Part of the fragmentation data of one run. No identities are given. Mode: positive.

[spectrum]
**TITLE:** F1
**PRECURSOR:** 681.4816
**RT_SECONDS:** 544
        MZ        int
   119.093         16
   124.136          9
   158.961          9
   164.008         54
   165.014         13
   200.952         12
   226.956         16
   302.219         12
   321.237         11
   342.777         11
   368.221         12
   370.283         12
   404.909         15
   411.189          9
   418.293         10
   419.939          9
   446.900         10
   518.483         12
   540.477        100
   540.559         16
   541.485         31
   542.488         13
   551.334         10
   558.491         28
   559.488         11
   560.516         13
   572.862         13
   621.416         12
   623.431         10
   638.451         56
   639.454         27
   640.443         13
   640.854         10
   663.492         10
   679.320         14
   679.595         13

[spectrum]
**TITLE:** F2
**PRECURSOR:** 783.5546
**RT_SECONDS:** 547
        MZ        int
   184.073        100
   226.955          6
   242.922          6
   309.983          5
   764.555         15
   765.561         11
   766.544          4

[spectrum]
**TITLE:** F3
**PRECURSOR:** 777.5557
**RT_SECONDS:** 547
        MZ        int
   119.108         35
   181.100         28
   184.073        100
   200.954         35
   226.948         50
   227.949         42
   232.178         29
   242.923         28
   299.120         29
   336.925         37
   361.149         34
   362.940         27
   378.919         30
   404.913         21
   424.921         36
   437.189         29
   439.511         35
   442.292         22
   447.910         26
   465.217         46
   472.908         30
   474.951         29
   489.411         26
   498.936         22
   507.377         34
   574.888         29
   602.814         25
   620.329         22
   641.831         29
   650.867         31
   692.454         25
   704.488         31
   717.441         22
   734.379         37
   764.560         26
   775.622         23

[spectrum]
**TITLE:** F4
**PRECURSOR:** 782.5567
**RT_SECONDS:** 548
        MZ        int
   103.054          4
   158.962          8
   161.078          5
   184.073        100
   185.073          8
   190.128          4
   226.947          7
   242.941          6
   336.913          5
   337.934          4
   366.897          4
   409.274          4
   445.210          6
   467.314          4
   471.289          5
   764.553         16
   765.561         12
   782.560         11

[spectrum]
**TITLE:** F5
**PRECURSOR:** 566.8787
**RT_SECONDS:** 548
        MZ        int
    90.975          9
    94.129          8
   125.014         15
   139.082          9
   158.966         13
   160.969          9
   226.951        100
   227.949         19
   291.878          6
   291.912         10
   336.286          9
   352.906          8
   360.850          7
   365.241         10
   456.850          9
   472.387          5
   515.415          8
   564.642          7

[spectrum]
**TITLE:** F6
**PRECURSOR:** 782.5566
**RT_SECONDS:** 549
        MZ        int
   104.110          6
   158.962          9
   159.968          4
   184.073        100
   185.076         14
   200.948          7
   218.105          4
   226.955         14
   227.952          4
   233.113          4
   265.957          4
   362.924          7
   389.273          4
   394.295          5
   413.271          8
   420.919          4
   430.903          4
   441.309          7
   445.361          5
   511.897          4
   514.900          5
   741.878          4
   764.563         13
   765.570          6

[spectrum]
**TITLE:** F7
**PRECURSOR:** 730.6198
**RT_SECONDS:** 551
        MZ        int
   158.965          6
   200.953          4
   226.952         20
   227.952          4
   265.954          4
   320.869          4
   336.938          5
   360.215          4
   361.133          5
   361.326          5
   377.126          5
   391.329          6
   392.929          5
   393.233          4
   393.298        100
   394.298         21
   395.307         14
   396.730          4
   396.813          4
   417.833          4
   421.282          5
   434.326          4
   451.387          6
   452.509          4
   604.432          6
   702.872          5

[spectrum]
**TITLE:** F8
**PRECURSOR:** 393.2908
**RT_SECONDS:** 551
        MZ        int
   124.127         13
   147.087         14
   149.021         72
   150.024         32
   174.122         14
   179.137         10
   191.023          9
   193.089         14
   226.950         12
   279.846          7
   281.175        100
   282.176         13
   303.029          9
   316.138         12
   325.157          9
   349.266          5
   356.053         18
   363.189         12
   364.184         13

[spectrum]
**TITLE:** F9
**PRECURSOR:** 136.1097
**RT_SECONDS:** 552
        MZ        int
    93.068          8
    94.071          8
   103.056          8
   104.044          5
   104.061         10
   106.065         33
   107.068         13
   117.071          7
   118.066         14
   119.082          7
   120.081         59
   121.089        100
   121.109         10
   121.156          6
   122.092         28
   132.082          7
   133.093          7
   134.094         28
   136.112         36

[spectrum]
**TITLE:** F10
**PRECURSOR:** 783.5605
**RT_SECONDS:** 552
        MZ        int
   184.073         15
   226.950          4
   393.297        100
   394.299         13
   395.303          7
   413.267         49
   414.266         11
   764.537          6

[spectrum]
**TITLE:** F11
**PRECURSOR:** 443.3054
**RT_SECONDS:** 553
        MZ        int
   131.082         15
   167.101         11
   242.944         12
   246.202         12
   278.283         15
   373.209         12
   375.307         13
   390.302          6
   411.290        100
   412.292         28
   413.297         15
   414.341          5
   415.306          8

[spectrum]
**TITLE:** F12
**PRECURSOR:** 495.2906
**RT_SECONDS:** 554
        MZ        int
   129.986         20
   153.052         28
   158.962        100
   200.949         28
   206.960         28
   226.950         99
   228.761         14
   229.008         10
   247.124         24
   275.151         24
   301.140         22
   363.310         23
   393.295         13
   423.224         17
   427.307         15
   449.279         15
   460.792         18
   461.198         20
   489.454         13
   490.343         14

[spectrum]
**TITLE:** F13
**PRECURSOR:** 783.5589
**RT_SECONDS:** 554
        MZ        int
   158.963          8
   184.073         63
   186.140          8
   226.949         22
   239.960         10
   242.925         10
   261.139         13
   294.942         11
   306.893          9
   309.163          9
   310.032          8
   342.865         11
   360.112         11
   379.933         11
   391.285          8
   392.250          9
   393.294        100
   393.804         10
   393.859          8
   394.299         49
   413.269         99
   414.270         37
   414.321         10
   417.889         10
   418.390         14
   446.897         18
   498.912          9
   510.271         10
   514.901          8
   582.835         10
   582.869          8
   582.902          9
   583.869         10
   666.855         10
   718.820          8
   764.552         27

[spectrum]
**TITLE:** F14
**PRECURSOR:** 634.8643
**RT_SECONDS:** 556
        MZ        int
   105.070         12
   108.092         10
   152.074          9
   158.962         22
   159.116         10
   175.150          9
   200.950         11
   222.083          9
   226.146         10
   226.949        100
   227.955         14
   241.191          8
   249.143          8
   275.220          8
   285.214          8
   286.225          9
   313.165          8
   316.226         10
   333.241         14
   336.924         11
   339.255         10
   362.913         15
   364.928         13
   375.269          8
   393.303          8
   398.216          7
   404.291          9
   411.886          8
   420.905          7
   422.155          8
   424.215          9
   432.912         10
   500.829         11
   555.400         11
   570.405          8
   580.996         10

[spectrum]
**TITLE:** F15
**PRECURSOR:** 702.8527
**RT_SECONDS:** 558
        MZ        int
    90.978          6
   158.964         15
   159.966          7
   200.958          6
   226.764          4
   226.951        100
   227.951          8
   280.919          8
   294.939          7
   311.253          5
   329.258          6
   333.944          7
   336.925          5
   362.925         29
   363.926          7
   380.931          8
   391.310          8
   427.864          6
   430.916          7
   431.825          8
   437.184          6
   462.884          7
   503.900          5
   553.930          9
   559.894          5
   573.867          6
   575.380          7
   615.461          7
   635.805          6
   640.818          6
   696.986          5
   699.136          5
   700.521          7

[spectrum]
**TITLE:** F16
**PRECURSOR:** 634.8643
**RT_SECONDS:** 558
        MZ        int
   107.085         10
   109.101         12
   158.965         46
   173.131         11
   187.146         13
   189.048         11
   189.169         11
   200.947         11
   209.079         11
   226.951        100
   227.958         11
   245.872         11
   248.177         10
   265.149         10
   285.218         19
   287.245         14
   294.857         13
   294.933         28
   295.014         12
   333.242         15
   336.922         10
   351.240         14
   359.254         16
   362.930         25
   363.939         11
   391.282         11
   393.296         11
   405.326         11
   420.180         15
   421.225         10
   430.919         11
   491.310         13
   492.378         12
   492.480         10
   512.342         12
   552.418         11

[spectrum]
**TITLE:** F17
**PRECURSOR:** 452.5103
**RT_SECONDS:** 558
        MZ        int
   120.988         96
   135.003         87
   158.962        100
   197.017         46
   200.952         43
   226.944         66
   242.284         80
   323.165         89
   347.190         73
   378.306         61
   391.290         91
   407.311         63
   446.025         63
   449.002         32
   450.251         36
   450.284         61

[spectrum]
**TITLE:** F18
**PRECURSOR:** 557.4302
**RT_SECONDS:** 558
        MZ        int
   135.107          9
   158.965          9
   200.953         22
   216.927          8
   217.942          8
   218.920         11
   220.934          9
   226.948         18
   226.995          3
   243.938          8
   287.151          6
   311.249          6
   332.222          5
   336.925          6
   482.938          6
   488.372          9
   499.932          8
   501.379          7
   554.548          3
   557.438        100

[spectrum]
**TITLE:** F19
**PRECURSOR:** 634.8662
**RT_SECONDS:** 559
        MZ        int
   104.995          9
   158.964         26
   198.085         11
   209.134         10
   226.952        100
   227.948         15
   228.948         12
   235.126         16
   265.182          9
   274.142         11
   292.906          7
   294.947          6
   310.162          8
   311.288          7
   319.238         13
   320.869         13
   352.917          8
   360.967          9
   362.920          7
   378.930          7
   391.286          7
   393.304          8
   397.888          7
   427.168          9
   430.903          6
   430.934          9
   434.903          8
   495.443          6
   498.895          6
   534.423         10
   543.418         10
   565.276          6
   579.286          9
   592.858          8
   604.780          8
   632.547          8

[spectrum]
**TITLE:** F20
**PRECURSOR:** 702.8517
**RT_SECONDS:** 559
        MZ        int
   158.961          7
   203.182          8
   226.951        100
   228.283          4
   228.956          7
   265.954          6
   275.125          7
   294.938          5
   314.915          8
   321.176          6
   332.215          8
   344.197          4
   359.890          5
   362.924         30
   363.934          5
   369.211          6
   379.166          5
   383.881          7
   393.295          8
   394.299          4
   396.876          6
   430.915         11
   437.426          6
   438.504          9
   488.904          5
   500.978          7
   575.270          4
   634.877          6
   656.918          5

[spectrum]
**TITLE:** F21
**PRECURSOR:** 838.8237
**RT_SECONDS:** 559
        MZ        int
   158.959         18
   197.968         15
   200.952         16
   221.968         15
   226.952         84
   276.934         19
   286.948         19
   294.946         17
   295.957         18
   359.652         13
   362.929         87
   364.937         21
   393.284         12
   397.225         22
   409.213         13
   430.914        100
   431.911         23
   434.309         14
   465.199         15
   472.910         17
   489.908         19
   498.811         12
   498.906         40
   499.912         19
   530.886         15
   543.200         17
   545.782         15
   564.821         13
   566.407         16
   566.883         26
   603.097         13
   643.794         16
   676.874         13
   738.510         17
   767.518         14
   773.573         13

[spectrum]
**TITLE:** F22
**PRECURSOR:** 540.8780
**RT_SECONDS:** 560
        MZ        int
   133.980         10
   135.003         11
   158.966         10
   159.963          7
   174.958         11
   184.888          4
   197.987         21
   199.961         11
   200.951        100
   226.950         10
   241.124          7
   265.963          7
   268.974         11
   276.166         11
   309.108         10
   339.088          7
   373.279         10
   391.231         10
   397.435          6
   405.202          7
   446.345          9
   471.375          5
   475.328         10
   480.785          7
   525.375          9

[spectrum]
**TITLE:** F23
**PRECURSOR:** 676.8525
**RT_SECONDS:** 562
        MZ        int
   158.969         10
   200.834         12
   200.952        100
   200.981         11
   226.953         19
   229.138         12
   239.230         11
   268.935         11
   268.962          9
   290.160          9
   310.923         14
   311.288          7
   336.926         51
   337.927          7
   338.948         13
   347.257          8
   353.186         14
   362.924         11
   378.887         10
   393.292         10
   404.924         11
   424.851         13
   427.267         11
   433.667         10
   444.333          7
   462.362          8
   466.260          8
   472.906         11
   514.492          8
   514.886          9
   516.499         13
   533.512         13
   544.871         12
   555.317         12
   586.883          8
   675.243         10

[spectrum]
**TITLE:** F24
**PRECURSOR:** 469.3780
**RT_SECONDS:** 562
        MZ        int
    90.976         82
   129.986         93
   158.970         65
   159.968         79
   174.953         93
   194.083         46
   197.975         72
   200.953        100
   203.108         81
   226.956         60
   293.198         69
   463.771         25
   466.526         51
   467.279         60
   467.369         53
   467.533         47

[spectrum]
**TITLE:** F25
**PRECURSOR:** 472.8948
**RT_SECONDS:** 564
        MZ        int
    90.976         25
   129.986         17
   131.945         21
   135.000         23
   139.110         18
   158.958         18
   159.979         20
   165.012         24
   172.119         20
   174.948         16
   200.065         23
   200.951        100
   201.007         25
   202.955         23
   219.101         19
   224.874         18
   250.881         16
   254.116         24
   269.857          9
   272.873         17
   307.114         10
   375.186         17
   377.235         23
   380.287         14
   414.209         22
   426.807         25
   444.397         24
   470.267         27
   470.384         48
   471.246          9
   471.278         17
   471.336         31
   471.383         33

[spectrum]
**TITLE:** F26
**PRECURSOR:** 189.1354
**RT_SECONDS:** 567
        MZ        int
   116.066         10
   132.075         10
   134.095        100
   135.098          9
   148.113         28
   149.118         68
   160.113         14
   161.085         13
   174.118         34
   189.139         13

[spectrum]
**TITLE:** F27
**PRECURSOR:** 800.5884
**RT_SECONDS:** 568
        MZ        int
   158.966         28
   174.948         18
   200.958         26
   209.116         36
   226.958        100
   227.994         32
   265.963         21
   292.228         24
   327.898         35
   329.178         21
   336.925         26
   362.937         25
   378.918         19
   393.091         29
   395.897         26
   396.892         26
   404.905         18
   413.257         25
   430.906         24
   437.176         19
   442.309         26
   443.917         19
   447.901         19
   456.820         26
   488.359         23
   489.899         24
   490.882         21
   529.497         47
   530.886         27
   531.863         19
   558.854         29
   589.833         23
   599.841         21
   719.830         21
   729.844         24
   797.479         21

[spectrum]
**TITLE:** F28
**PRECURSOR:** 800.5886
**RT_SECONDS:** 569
        MZ        int
   132.100         35
   158.962         20
   200.950         28
   218.930         26
   226.951        100
   265.966         21
   294.928         32
   323.913         30
   327.912         29
   378.910         30
   382.303         22
   393.292         22
   394.888         25
   395.913         34
   416.959         20
   420.979         28
   430.908         48
   430.938         28
   442.861         20
   446.896         22
   447.876         25
   462.866         24
   466.534         22
   498.897         22
   498.935         33
   520.891         21
   530.856         37
   540.864         23
   624.787         28
   676.883         31
   745.491         21
   756.656         26
   757.838         20
   761.871         28
   792.814         33
   796.500         20

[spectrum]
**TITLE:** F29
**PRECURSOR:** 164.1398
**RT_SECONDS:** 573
        MZ        int
    59.974         14
    91.059         13
   105.058          7
   106.066         11
   107.064         10
   107.081         11
   120.083          9
   120.120          8
   121.092         12
   122.087          9
   134.096         84
   135.103        100
   136.108         17
   136.924          5
   137.111         10
   148.111         26
   149.120         36
   150.124         13

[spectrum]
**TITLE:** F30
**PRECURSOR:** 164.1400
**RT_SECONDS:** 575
        MZ        int
   106.064          8
   118.068          6
   120.081         16
   121.088         12
   122.094          6
   134.096         47
   135.103        100
   136.111          6
   146.145          8
   148.109          7
   149.117         22
   164.143         11

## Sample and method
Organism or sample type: Acropora yongei
MS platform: maXis
Study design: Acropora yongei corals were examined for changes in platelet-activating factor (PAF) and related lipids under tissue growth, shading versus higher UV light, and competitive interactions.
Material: coral tissue extract
Extract: 70% methanol
Method: C18 UPLC, positive ESI, maXis Q-TOF
Title: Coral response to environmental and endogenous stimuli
